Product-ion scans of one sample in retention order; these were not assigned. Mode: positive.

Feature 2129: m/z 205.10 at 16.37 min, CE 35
189.18 <0.09> 188.11 <1.00>

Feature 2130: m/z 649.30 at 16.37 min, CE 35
629.90 <0.01> 588.61 <0.02>
529.66 <0.01> 470.08 <0.01>
342.05 <0.01> 206.18 <0.03>
205.07 <1.00> 189.32 <0.02>
188.13 <0.35>

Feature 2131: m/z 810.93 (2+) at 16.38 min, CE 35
1165.60 <0.13> 1164.65 <0.20>
793.57 <0.08> 788.56 <0.10>
737.55 <0.17> 736.63 <1.00>
722.74 <0.16> 680.55 <0.37>
679.78 <0.29> 666.17 <0.18>

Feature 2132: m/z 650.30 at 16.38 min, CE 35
635.86 <0.02> 605.82 <0.03>
565.98 <0.01> 558.62 <0.01>
488.17 <0.01> 206.10 <0.10>
205.10 <1.00> 189.33 <0.06>
188.16 <0.31>

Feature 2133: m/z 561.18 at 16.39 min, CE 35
544.12 <0.03> 533.53 <0.03>
524.23 <0.03> 501.09 <0.05>
475.53 <0.03> 444.24 <0.02>
429.03 <0.03> 426.60 <0.03>
205.17 <1.00> 188.14 <0.46>

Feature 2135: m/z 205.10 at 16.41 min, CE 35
189.12 <0.10> 188.13 <1.00>
186.19 <0.01>

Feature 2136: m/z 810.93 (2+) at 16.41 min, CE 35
1165.53 <0.21> 1164.56 <0.37>
788.16 <0.29> 737.07 <0.97>
736.38 <1.00> 723.05 <0.20>
722.40 <0.19> 681.10 <0.24>
680.06 <0.98> 666.12 <0.44>

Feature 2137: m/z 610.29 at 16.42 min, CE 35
577.29 <0.26> 449.31 <0.29>
448.29 <0.91> 447.67 <0.10>
436.24 <0.11> 398.41 <0.20>
397.27 <1.00> 368.28 <0.11>
365.17 <0.11> 195.15 <0.16>

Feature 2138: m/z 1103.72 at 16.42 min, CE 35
1084.55 <0.15> 1083.60 <0.20>
1044.48 <0.18> 1043.49 <0.43>
892.38 <0.12> 666.37 <0.37>
665.33 <1.00> 647.26 <0.23>
486.35 <0.12> 485.39 <0.16>

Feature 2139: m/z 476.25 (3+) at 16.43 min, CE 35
678.23 <0.06> 622.06 <0.18>
621.05 <1.00> 565.07 <0.36>
564.36 <0.36> 514.87 <0.07>
514.08 <0.48> 414.64 <0.08>
383.23 <0.06> 187.18 <0.08>

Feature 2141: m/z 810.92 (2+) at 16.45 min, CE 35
1165.57 <0.13> 1164.61 <0.25>
1065.46 <0.13> 788.24 <0.21>
737.43 <0.26> 736.60 <1.00>
722.61 <0.20> 680.57 <0.34>
679.87 <0.41> 666.15 <0.25>

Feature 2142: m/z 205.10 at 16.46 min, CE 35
189.10 <0.11> 188.11 <1.00>
186.06 <0.04> 158.16 <0.02>

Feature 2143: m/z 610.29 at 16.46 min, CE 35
577.37 <0.27> 449.35 <0.22>
448.30 <1.00> 436.36 <0.11>
398.34 <0.26> 397.31 <0.95>
396.61 <0.13> 368.14 <0.10>
365.25 <0.14> 195.16 <0.15>

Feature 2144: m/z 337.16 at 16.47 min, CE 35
320.25 <0.12> 319.21 <0.74>
260.20 <0.02> 253.13 <0.10>
252.12 <1.00> 235.20 <0.17>
234.19 <0.90>

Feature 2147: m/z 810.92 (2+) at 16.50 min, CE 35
1165.63 <0.18> 1164.54 <0.33>
788.09 <0.22> 737.09 <0.90>
736.38 <0.99> 727.74 <0.14>
722.64 <0.27> 681.12 <0.18>
680.03 <1.00> 666.16 <0.30>

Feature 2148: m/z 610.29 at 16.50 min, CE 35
578.31 <0.09> 577.44 <0.22>
449.30 <0.23> 448.25 <0.95>
436.19 <0.18> 398.31 <0.22>
397.28 <1.00> 368.33 <0.10>
365.29 <0.12> 195.15 <0.16>

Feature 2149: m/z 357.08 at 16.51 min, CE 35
346.30 <0.02> 340.05 <0.02>
339.07 <0.43> 338.11 <0.05>
310.96 <0.01> 210.61 <0.02>
180.15 <0.02> 151.03 <0.02>
147.14 <1.00> 119.08 <0.02>

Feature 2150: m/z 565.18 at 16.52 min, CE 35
434.05 <0.02> 433.06 <1.00>
307.03 <0.01> 289.10 <0.01>

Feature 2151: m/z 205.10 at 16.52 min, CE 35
189.08 <0.10> 188.15 <1.00>
187.08 <0.01> 186.07 <0.08>
158.19 <0.05>

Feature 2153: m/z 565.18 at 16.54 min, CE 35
433.06 <1.00> 307.02 <0.02>

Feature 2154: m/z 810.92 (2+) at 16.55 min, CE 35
1164.58 <0.28> 1065.50 <0.16>
788.22 <0.19> 737.09 <0.85>
736.37 <1.00> 723.17 <0.20>
681.03 <0.19> 680.10 <0.89>
666.75 <0.14> 665.96 <0.14>

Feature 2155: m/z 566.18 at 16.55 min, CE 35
434.20 <0.11> 433.07 <1.00>
307.13 <0.02> 289.13 <0.01>

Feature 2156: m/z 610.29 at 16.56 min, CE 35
577.36 <0.25> 449.26 <0.27>
448.24 <0.98> 436.23 <0.13>
398.32 <0.24> 397.19 <1.00>
368.34 <0.11> 365.25 <0.14>
236.28 <0.08> 195.12 <0.15>

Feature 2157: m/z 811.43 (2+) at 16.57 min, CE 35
1221.63 <0.09> 1165.61 <0.09>
1164.58 <0.19> 787.92 <0.10>
737.56 <0.18> 736.65 <1.00>
722.66 <0.16> 681.14 <0.09>
680.13 <0.58> 665.80 <0.09>

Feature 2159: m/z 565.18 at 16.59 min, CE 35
433.05 <1.00> 403.00 <0.01>
306.95 <0.02> 289.10 <0.01>

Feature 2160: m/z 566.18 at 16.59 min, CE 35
434.02 <0.15> 433.10 <1.00>
306.98 <0.02> 288.98 <0.01>

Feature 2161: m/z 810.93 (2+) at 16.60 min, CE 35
1221.66 <0.09> 1165.49 <0.12>
1164.55 <0.15> 788.21 <0.13>
737.68 <0.17> 736.59 <1.00>
722.42 <0.12> 681.01 <0.12>
680.11 <0.52> 666.13 <0.13>

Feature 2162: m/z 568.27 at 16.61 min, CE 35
436.03 <0.04> 435.12 <0.44>
434.15 <0.15> 433.28 <0.09>
388.86 <0.04> 388.23 <0.03>
228.19 <0.07> 227.17 <1.00>
209.22 <0.14> 191.27 <0.15>

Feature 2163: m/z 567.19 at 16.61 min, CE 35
435.17 <0.16> 434.11 <1.00>
433.16 <0.36> 306.96 <0.03>
290.08 <0.01> 227.20 <0.06>
209.19 <0.01> 191.13 <0.01>

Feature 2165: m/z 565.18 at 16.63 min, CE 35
433.11 <1.00> 403.12 <0.01>
307.06 <0.02> 289.09 <0.02>

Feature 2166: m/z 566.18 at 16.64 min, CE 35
434.10 <0.12> 433.13 <1.00>
403.05 <0.01> 307.07 <0.02>
289.08 <0.01>

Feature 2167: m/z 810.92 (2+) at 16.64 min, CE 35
1165.57 <0.13> 1164.57 <0.20>
1065.60 <0.10> 788.15 <0.20>
737.62 <0.20> 736.64 <1.00>
723.06 <0.10> 680.96 <0.12>
680.09 <0.58> 666.21 <0.18>

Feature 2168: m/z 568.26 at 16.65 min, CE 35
465.74 <0.02> 436.23 <0.04>
435.12 <0.43> 434.15 <0.11>
433.13 <0.08> 388.69 <0.07>
228.27 <0.05> 227.16 <1.00>
209.23 <0.12> 191.21 <0.11>

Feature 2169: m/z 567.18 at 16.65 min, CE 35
435.05 <0.17> 434.06 <1.00>
433.07 <0.40> 404.23 <0.01>
308.04 <0.02> 307.13 <0.02>
227.13 <0.08> 209.15 <0.02>
191.21 <0.02>

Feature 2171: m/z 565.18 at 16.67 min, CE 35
433.10 <1.00> 307.13 <0.02>
288.97 <0.01>

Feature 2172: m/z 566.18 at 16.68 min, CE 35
434.09 <0.15> 433.10 <1.00>
306.93 <0.02> 289.07 <0.01>

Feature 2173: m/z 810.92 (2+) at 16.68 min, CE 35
1165.59 <0.11> 1164.57 <0.21>
1065.49 <0.12> 788.12 <0.20>
737.56 <0.21> 736.65 <1.00>
722.75 <0.19> 680.55 <0.31>
679.83 <0.33> 666.56 <0.12>

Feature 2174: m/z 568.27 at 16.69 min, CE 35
436.26 <0.07> 435.09 <0.46>
434.19 <0.10> 433.16 <0.09>
388.70 <0.08> 228.27 <0.06>
227.20 <1.00> 209.16 <0.14>
191.19 <0.06> 173.22 <0.03>

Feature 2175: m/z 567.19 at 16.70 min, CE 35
548.38 <0.01> 439.90 <0.01>
435.12 <0.11> 434.15 <1.00>
433.14 <0.30> 386.18 <0.01>
307.05 <0.02> 227.21 <0.20>
209.15 <0.02>

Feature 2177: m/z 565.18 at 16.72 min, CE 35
434.12 <0.03> 433.10 <1.00>
403.09 <0.01> 307.05 <0.03>

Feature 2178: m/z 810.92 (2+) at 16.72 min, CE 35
1165.67 <0.15> 1164.58 <0.30>
1065.60 <0.15> 793.24 <0.20>
788.19 <0.31> 737.04 <0.98>
736.41 <0.86> 722.58 <0.17>
681.12 <0.24> 680.07 <1.00>

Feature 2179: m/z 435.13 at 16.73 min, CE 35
418.09 <0.14> 417.02 <1.00>
407.22 <0.04> 399.08 <0.01>
390.22 <0.09> 389.13 <0.49>
315.12 <0.02> 298.16 <0.02>
297.12 <0.09> 287.14 <0.02>

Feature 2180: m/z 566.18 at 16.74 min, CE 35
438.92 <0.01> 434.14 <0.23>
433.14 <1.00> 414.93 <0.01>
385.05 <0.01> 306.93 <0.02>

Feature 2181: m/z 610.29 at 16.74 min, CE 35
577.40 <0.28> 449.37 <0.27>
448.26 <1.00> 436.28 <0.12>
398.31 <0.25> 397.29 <0.93>
368.31 <0.12> 365.10 <0.13>
236.28 <0.09> 195.11 <0.18>

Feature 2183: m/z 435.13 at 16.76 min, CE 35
418.01 <0.15> 417.05 <1.00>
407.14 <0.05> 399.18 <0.02>
390.14 <0.10> 389.13 <0.51>
321.13 <0.02> 315.09 <0.02>
298.20 <0.01> 297.15 <0.11>

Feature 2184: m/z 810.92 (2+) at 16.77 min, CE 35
1165.60 <0.13> 1164.61 <0.21>
788.60 <0.10> 737.55 <0.18>
736.65 <1.00> 722.67 <0.16>
681.10 <0.12> 680.15 <0.65>
666.53 <0.14> 665.79 <0.11>

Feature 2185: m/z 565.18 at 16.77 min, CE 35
546.25 <0.03> 542.27 <0.02>
538.57 <0.02> 534.10 <0.04>
493.10 <0.02> 439.09 <0.02>
434.23 <0.03> 433.20 <1.00>
405.42 <0.02> 401.50 <0.02>

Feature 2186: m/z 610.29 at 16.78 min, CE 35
577.32 <0.29> 449.25 <0.26>
448.23 <0.93> 436.21 <0.13>
398.27 <0.23> 397.24 <1.00>
368.19 <0.12> 365.29 <0.14>
236.11 <0.08> 195.20 <0.15>

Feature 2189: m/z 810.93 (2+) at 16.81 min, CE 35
1165.60 <0.13> 1164.57 <0.17>
788.10 <0.17> 737.57 <0.17>
736.60 <1.00> 722.35 <0.11>
681.06 <0.15> 680.10 <0.48>
666.56 <0.09> 665.88 <0.11>

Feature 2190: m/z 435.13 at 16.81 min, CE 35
418.02 <0.18> 417.03 <1.00>
407.19 <0.05> 399.18 <0.02>
390.11 <0.11> 389.15 <0.50>
371.50 <0.02> 315.04 <0.02>
297.18 <0.09> 287.09 <0.02>

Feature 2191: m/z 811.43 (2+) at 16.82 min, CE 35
1221.64 <0.09> 1165.60 <0.10>
1164.59 <0.21> 788.18 <0.19>
737.58 <0.16> 736.66 <1.00>
722.71 <0.12> 681.12 <0.14>
680.10 <0.56> 666.10 <0.16>

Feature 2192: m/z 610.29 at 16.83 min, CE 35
578.36 <0.08> 577.37 <0.23>
449.29 <0.23> 448.28 <1.00>
436.20 <0.11> 398.29 <0.24>
397.30 <0.90> 368.28 <0.10>
365.29 <0.14> 195.19 <0.17>

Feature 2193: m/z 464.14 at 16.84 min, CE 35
446.62 <0.40> 429.01 <1.00>
428.38 <0.15> 410.83 <0.40>
392.93 <0.71> 289.13 <0.40>
249.05 <0.18> 230.96 <0.25>
223.22 <0.17> 199.12 <0.48>

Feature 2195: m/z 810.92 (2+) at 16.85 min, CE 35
1165.63 <0.11> 1164.60 <0.22>
788.26 <0.13> 737.49 <0.33>
736.63 <1.00> 722.67 <0.12>
681.04 <0.13> 680.07 <0.60>
666.58 <0.09> 665.88 <0.13>

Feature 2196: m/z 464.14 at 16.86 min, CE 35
446.70 <0.36> 430.04 <0.12>
428.92 <1.00> 410.82 <0.35>
393.01 <0.60> 289.08 <0.41>
249.01 <0.19> 231.20 <0.13>
230.56 <0.12> 199.14 <0.50>

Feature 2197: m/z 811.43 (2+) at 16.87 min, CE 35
1165.52 <0.12> 1164.58 <0.21>
789.12 <0.09> 788.06 <0.20>
737.64 <0.20> 736.60 <1.00>
722.63 <0.15> 681.09 <0.15>
680.11 <0.63> 666.12 <0.20>

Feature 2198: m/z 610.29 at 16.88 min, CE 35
578.40 <0.09> 577.33 <0.25>
449.32 <0.19> 448.27 <1.00>
436.30 <0.12> 398.36 <0.23>
397.28 <1.00> 396.56 <0.12>
365.30 <0.13> 195.21 <0.15>

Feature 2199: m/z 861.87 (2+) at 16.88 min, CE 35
824.33 <0.59> 816.34 <0.26>
815.47 <0.52> 812.49 <0.26>
807.06 <0.30> 767.81 <0.24>
759.15 <0.27> 739.62 <0.65>
738.72 <1.00> 704.38 <0.26>

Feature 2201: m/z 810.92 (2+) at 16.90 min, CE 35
1221.59 <0.11> 1165.63 <0.12>
1164.57 <0.18> 788.11 <0.13>
737.56 <0.16> 736.65 <1.00>
722.66 <0.13> 681.11 <0.11>
680.10 <0.60> 666.09 <0.14>

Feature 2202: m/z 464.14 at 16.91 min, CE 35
446.76 <0.37> 430.16 <0.12>
428.98 <1.00> 410.95 <0.33>
393.18 <0.41> 392.54 <0.12>
289.10 <0.37> 248.96 <0.21>
231.05 <0.25> 199.12 <0.49>

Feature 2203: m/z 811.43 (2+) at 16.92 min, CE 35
1165.62 <0.11> 1164.59 <0.20>
1065.51 <0.08> 793.32 <0.08>
788.13 <0.14> 737.57 <0.21>
736.63 <1.00> 722.67 <0.15>
681.13 <0.11> 680.13 <0.59>

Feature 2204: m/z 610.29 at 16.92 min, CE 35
577.28 <0.23> 449.30 <0.24>
448.25 <1.00> 436.29 <0.14>
398.31 <0.24> 397.33 <0.85>
396.72 <0.19> 368.31 <0.13>
365.22 <0.13> 195.08 <0.18>

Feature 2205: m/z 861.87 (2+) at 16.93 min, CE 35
825.35 <0.95> 824.57 <0.74>
815.81 <0.50> 742.92 <0.38>
738.93 <1.00> 730.18 <0.46>
704.43 <0.59> 693.64 <0.51>
692.44 <0.46> 425.46 <0.41>

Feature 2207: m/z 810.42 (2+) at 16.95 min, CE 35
1221.66 <0.13> 1165.54 <0.14>
1164.54 <0.33> 1065.55 <0.14>
788.20 <0.20> 737.16 <1.00>
736.37 <0.85> 723.06 <0.14>
680.10 <0.86> 666.13 <0.31>

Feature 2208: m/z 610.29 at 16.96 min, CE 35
577.36 <0.25> 449.31 <0.24>
448.30 <0.92> 436.23 <0.10>
398.30 <0.25> 397.30 <1.00>
396.59 <0.09> 368.15 <0.12>
365.27 <0.14> 195.22 <0.15>

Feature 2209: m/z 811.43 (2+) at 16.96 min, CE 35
1165.61 <0.11> 1164.64 <0.19>
787.89 <0.12> 737.60 <0.19>
736.65 <1.00> 722.44 <0.09>
680.60 <0.30> 679.86 <0.33>
666.66 <0.10> 665.83 <0.09>

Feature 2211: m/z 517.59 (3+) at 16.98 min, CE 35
727.53 <0.22> 701.31 <0.26>
663.54 <0.37> 662.81 <0.51>
623.29 <0.29> 606.53 <0.27>
549.08 <1.00> 455.26 <0.28>
408.31 <0.18> 351.46 <0.36>

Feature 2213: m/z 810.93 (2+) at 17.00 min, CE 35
1165.54 <0.14> 1164.57 <0.24>
788.48 <0.13> 787.86 <0.09>
737.54 <0.26> 736.62 <1.00>
722.65 <0.16> 680.92 <0.10>
680.05 <0.58> 666.09 <0.19>

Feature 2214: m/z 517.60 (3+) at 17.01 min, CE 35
727.49 <0.16> 701.36 <0.33>
664.06 <0.15> 663.08 <0.93>
623.35 <0.35> 606.67 <0.23>
549.06 <1.00> 455.34 <0.29>
351.35 <0.34> 227.17 <0.17>

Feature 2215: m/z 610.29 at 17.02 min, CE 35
577.29 <0.25> 449.31 <0.25>
448.25 <0.96> 436.17 <0.15>
398.39 <0.27> 397.24 <1.00>
368.14 <0.09> 365.18 <0.11>
236.31 <0.09> 195.16 <0.16>

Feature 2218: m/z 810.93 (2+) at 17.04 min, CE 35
1165.53 <0.18> 1164.59 <0.38>
793.23 <0.14> 788.12 <0.22>
737.58 <0.30> 736.96 <0.66>
736.36 <1.00> 722.69 <0.20>
680.13 <0.94> 666.13 <0.25>

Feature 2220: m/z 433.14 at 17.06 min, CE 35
397.03 <0.03> 307.06 <0.05>
288.97 <0.07> 271.05 <0.04>
209.15 <0.02> 187.14 <0.02>
163.13 <0.06> 145.08 <0.05>
128.10 <0.05> 127.01 <1.00>

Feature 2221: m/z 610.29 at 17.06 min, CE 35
577.37 <0.25> 449.28 <0.25>
448.30 <0.96> 436.17 <0.17>
398.31 <0.25> 397.31 <1.00>
368.22 <0.11> 365.20 <0.14>
236.16 <0.10> 195.12 <0.15>

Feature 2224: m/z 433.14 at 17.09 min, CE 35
415.25 <0.02> 397.13 <0.01>
307.01 <0.06> 288.98 <0.07>
270.99 <0.04> 163.00 <0.07>
145.03 <0.04> 128.08 <0.02>
127.15 <1.00>

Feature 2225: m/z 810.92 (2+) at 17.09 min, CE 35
1165.65 <0.23> 1164.60 <0.29>
793.10 <0.16> 788.11 <0.28>
737.10 <0.99> 736.36 <1.00>
722.36 <0.15> 680.59 <0.42>
679.96 <0.73> 666.20 <0.33>

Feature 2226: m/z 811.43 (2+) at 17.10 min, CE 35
1165.60 <0.19> 1164.61 <0.36>
1065.50 <0.16> 788.19 <0.27>
737.12 <1.00> 736.36 <1.00>
722.69 <0.25> 681.02 <0.22>
680.11 <0.98> 666.12 <0.26>

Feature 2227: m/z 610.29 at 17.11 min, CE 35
577.32 <0.28> 449.29 <0.23>
448.28 <0.99> 436.12 <0.13>
398.26 <0.25> 397.28 <1.00>
368.24 <0.10> 365.24 <0.12>
236.19 <0.09> 195.20 <0.15>

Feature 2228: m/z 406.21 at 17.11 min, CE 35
389.15 <0.03> 388.00 <0.10>
387.28 <0.02> 369.94 <0.05>
334.05 <0.02> 210.19 <0.01>
209.09 <1.00> 191.13 <0.07>
149.13 <0.01> 131.15 <0.07>

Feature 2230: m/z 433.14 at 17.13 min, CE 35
415.17 <0.02> 307.06 <0.06>
288.95 <0.07> 271.05 <0.05>
163.05 <0.05> 145.03 <0.04>
128.11 <0.03> 127.03 <1.00>

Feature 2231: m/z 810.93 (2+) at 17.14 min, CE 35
1165.56 <0.17> 1164.64 <0.20>
1065.56 <0.11> 788.19 <0.17>
737.47 <0.20> 736.61 <1.00>
722.73 <0.18> 680.89 <0.10>
680.09 <0.52> 666.60 <0.11>

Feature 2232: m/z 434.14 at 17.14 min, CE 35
415.26 <0.01> 397.12 <0.01>
307.20 <0.07> 306.57 <0.01>
289.03 <0.08> 270.98 <0.03>
163.03 <0.05> 145.02 <0.04>
128.02 <0.07> 127.02 <1.00>

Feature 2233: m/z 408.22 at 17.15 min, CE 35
390.73 <0.20> 389.52 <0.06>
372.85 <1.00> 372.04 <0.24>
365.28 <0.04> 211.11 <0.17>
210.15 <0.22> 209.12 <0.21>
193.08 <0.67> 133.15 <0.06>

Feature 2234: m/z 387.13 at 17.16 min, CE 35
369.11 <1.00> 368.49 <0.26>
351.11 <0.33> 333.06 <0.87>
247.23 <0.09> 229.22 <0.04>
211.10 <0.03> 205.15 <0.16>
180.17 <0.03> 177.09 <0.05>

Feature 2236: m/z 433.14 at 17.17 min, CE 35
415.20 <0.01> 307.16 <0.08>
288.90 <0.08> 271.05 <0.05>
163.02 <0.04> 145.13 <0.05>
128.16 <0.04> 127.13 <1.00>

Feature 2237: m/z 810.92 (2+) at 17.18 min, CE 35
1165.60 <0.08> 1164.63 <0.18>
1065.56 <0.09> 788.55 <0.11>
787.92 <0.09> 737.56 <0.21>
736.66 <1.00> 722.68 <0.15>
680.08 <0.53> 666.54 <0.09>

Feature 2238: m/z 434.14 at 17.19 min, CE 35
415.00 <0.01> 397.13 <0.02>
307.15 <0.05> 306.52 <0.01>
289.00 <0.07> 271.14 <0.03>
163.00 <0.04> 145.03 <0.04>
128.11 <0.04> 127.02 <1.00>

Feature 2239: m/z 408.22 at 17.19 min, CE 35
391.27 <0.05> 390.58 <0.24>
389.26 <0.07> 372.67 <1.00>
365.28 <0.05> 355.11 <0.06>
211.19 <0.10> 210.16 <0.19>
209.18 <0.11> 193.21 <0.53>

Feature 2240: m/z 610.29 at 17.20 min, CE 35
578.31 <0.08> 577.29 <0.24>
449.29 <0.22> 448.27 <1.00>
436.24 <0.12> 398.31 <0.23>
397.24 <1.00> 368.31 <0.10>
365.32 <0.09> 195.11 <0.16>

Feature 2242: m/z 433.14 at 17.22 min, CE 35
416.14 <0.01> 415.09 <0.03>
311.28 <0.01> 306.91 <0.07>
289.07 <0.07> 270.97 <0.06>
163.10 <0.04> 145.07 <0.06>
128.11 <0.03> 127.10 <1.00>

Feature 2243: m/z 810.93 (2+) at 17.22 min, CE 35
1165.55 <0.14> 1164.56 <0.21>
1065.55 <0.09> 787.98 <0.14>
737.67 <0.32> 736.62 <1.00>
722.68 <0.15> 680.63 <0.46>
679.83 <0.45> 666.12 <0.19>

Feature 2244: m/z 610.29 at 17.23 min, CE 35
578.30 <0.08> 577.27 <0.26>
449.27 <0.24> 448.28 <0.99>
436.23 <0.14> 398.35 <0.25>
397.28 <1.00> 368.27 <0.13>
365.18 <0.13> 195.13 <0.18>

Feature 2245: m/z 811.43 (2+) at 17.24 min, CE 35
1165.57 <0.14> 1164.59 <0.19>
788.14 <0.17> 737.56 <0.21>
736.66 <1.00> 722.64 <0.15>
680.93 <0.09> 680.06 <0.53>
666.55 <0.09> 665.87 <0.10>

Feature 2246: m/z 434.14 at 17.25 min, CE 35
425.01 <0.03> 417.26 <0.03>
416.50 <0.03> 380.85 <0.06>
307.15 <0.06> 289.10 <0.09>
271.01 <0.09> 163.07 <0.05>
128.19 <0.05> 127.09 <1.00>

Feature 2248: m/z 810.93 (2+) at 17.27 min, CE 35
1165.60 <0.11> 1164.58 <0.17>
1065.53 <0.08> 788.26 <0.15>
737.57 <0.19> 736.65 <1.00>
723.19 <0.09> 680.97 <0.09>
680.08 <0.50> 666.18 <0.18>

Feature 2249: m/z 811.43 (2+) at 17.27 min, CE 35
1165.66 <0.12> 1164.60 <0.19>
1065.53 <0.08> 788.14 <0.16>
737.56 <0.21> 736.62 <1.00>
722.63 <0.13> 681.13 <0.09>
680.10 <0.52> 666.07 <0.18>

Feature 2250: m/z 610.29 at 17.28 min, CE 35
578.36 <0.06> 577.32 <0.24>
449.29 <0.21> 448.24 <0.91>
436.26 <0.10> 398.27 <0.21>
397.22 <1.00> 368.23 <0.07>
365.29 <0.12> 195.13 <0.14>

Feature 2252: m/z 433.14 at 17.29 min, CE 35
416.34 <0.11> 415.12 <0.07>
414.26 <0.06> 411.13 <0.06>
312.07 <0.05> 310.93 <0.12>
307.14 <0.08> 209.04 <0.31>
207.32 <0.09> 127.05 <1.00>

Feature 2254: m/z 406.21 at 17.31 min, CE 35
388.33 <0.01> 370.60 <0.01>
227.08 <0.07> 209.16 <1.00>
191.26 <0.05> 145.26 <0.01>
131.21 <0.08>

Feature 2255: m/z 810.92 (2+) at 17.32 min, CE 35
1165.59 <0.13> 1164.60 <0.20>
793.19 <0.09> 788.19 <0.15>
737.58 <0.17> 736.62 <1.00>
722.69 <0.14> 681.07 <0.08>
680.09 <0.60> 666.15 <0.16>

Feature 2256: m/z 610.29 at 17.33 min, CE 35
578.25 <0.09> 577.31 <0.24>
449.33 <0.28> 448.28 <0.95>
436.27 <0.16> 398.35 <0.25>
397.27 <1.00> 368.25 <0.10>
365.18 <0.11> 195.15 <0.19>

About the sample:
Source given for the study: Glycine max
Mass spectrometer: LTQ-FT (Thermo Fisher Scientific)
Sample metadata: tissue: green seed; cultivar: Kamogawashichiri; organism: Glycine max
Title: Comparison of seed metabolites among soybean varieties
